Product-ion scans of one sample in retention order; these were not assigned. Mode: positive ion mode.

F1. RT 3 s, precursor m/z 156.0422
	113.9640,100
	156.0421,98
	72.9378,64
	131.9744,59
	90.9482,30
	74.0971,19
	115.9642,13
	130.0629,13
	108.9585,9
	114.9657,7

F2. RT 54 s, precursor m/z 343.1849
	343.1877,100
	84.0814,24
	70.0658,17
	185.0921,7
	104.9678,6

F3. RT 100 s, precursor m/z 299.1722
	299.1714,100
	84.0812,14
	130.0864,8
	70.0660,6
	53.9868,6

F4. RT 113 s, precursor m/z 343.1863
	343.1878,100
	101.0600,20
	70.0658,18
	84.0814,18
	72.0817,8
	232.2489,7
	130.8289,7

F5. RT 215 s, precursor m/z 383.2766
	383.2767,100
	337.0817,14
	309.0858,14
	84.0813,10
	70.0657,5
	342.6785,4
	95.0859,4
	72.0815,4
	107.0856,4
	110.0718,4

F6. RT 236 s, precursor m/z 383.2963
	81.0706,100
	157.1013,71
	95.0858,55
	70.0659,48
	159.1171,47
	227.1784,46
	251.1779,45
	147.1166,44
	105.0706,44
	107.0860,43

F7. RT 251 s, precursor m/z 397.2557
	397.2572,100
	379.2994,12
	145.1011,5
	72.0814,5
	81.0704,5
	147.1166,4
	95.0859,4
	173.1317,4
	161.1330,4
	197.1325,4

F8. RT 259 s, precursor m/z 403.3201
	72.0814,100
	81.0705,56
	86.0969,55
	290.1016,52
	367.3051,52
	84.0814,50
	121.1013,46
	385.3113,45
	250.9768,45
	119.0861,39

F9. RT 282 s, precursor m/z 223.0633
	223.0632,100
	214.1120,22
	81.0704,18
	107.0860,16
	215.1196,13
	95.0863,12
	56.9658,12
	58.0660,11
	180.9953,10
	109.1020,10

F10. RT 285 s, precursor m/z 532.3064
	532.3037,100
	264.7554,6
	162.0520,5
	226.1056,5
	153.8732,4

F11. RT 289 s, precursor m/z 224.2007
	224.2009,100
	100.1127,11
	205.5587,6
	216.7069,6
	85.8346,6
	69.0702,6
	77.4002,6
	54.6132,5

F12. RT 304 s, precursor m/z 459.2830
	459.2834,100
	400.2447,7
	135.1164,6
	109.1014,6
	169.0956,6
	280.2426,6
	113.9977,5

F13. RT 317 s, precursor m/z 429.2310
	429.2313,100
	411.2870,51
	133.1013,36
	143.0849,33
	95.0863,32
	408.2758,31
	84.0810,30
	81.0704,29
	54.9285,22

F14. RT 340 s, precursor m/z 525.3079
	184.0755,100
	269.1645,48
	297.1595,39
	344.1221,7

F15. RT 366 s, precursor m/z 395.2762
	395.2769,100
	187.1481,18
	95.0862,17
	119.0854,15
	201.1643,12
	109.1009,10
	81.0705,10
	163.1486,10
	107.0859,10
	173.1323,9

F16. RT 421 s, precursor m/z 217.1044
	217.1042,100
	80.9486,22
	157.0258,7
	129.8700,6
	87.9818,5

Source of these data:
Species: Rattus norvegicus
Acquired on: Q Exactive
Preparation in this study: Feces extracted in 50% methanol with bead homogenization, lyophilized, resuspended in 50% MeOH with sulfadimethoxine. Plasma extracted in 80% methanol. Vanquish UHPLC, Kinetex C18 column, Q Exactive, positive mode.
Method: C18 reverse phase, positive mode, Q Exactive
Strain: Sprague Dawley
Treatment: control diet
Time: time point 1
Latitude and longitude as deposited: 42.06 N, 87.67 W
Material: feces
Extract: methanol-water methanol-water (1:1)
Study: ONR Primary - Stool and Plasma
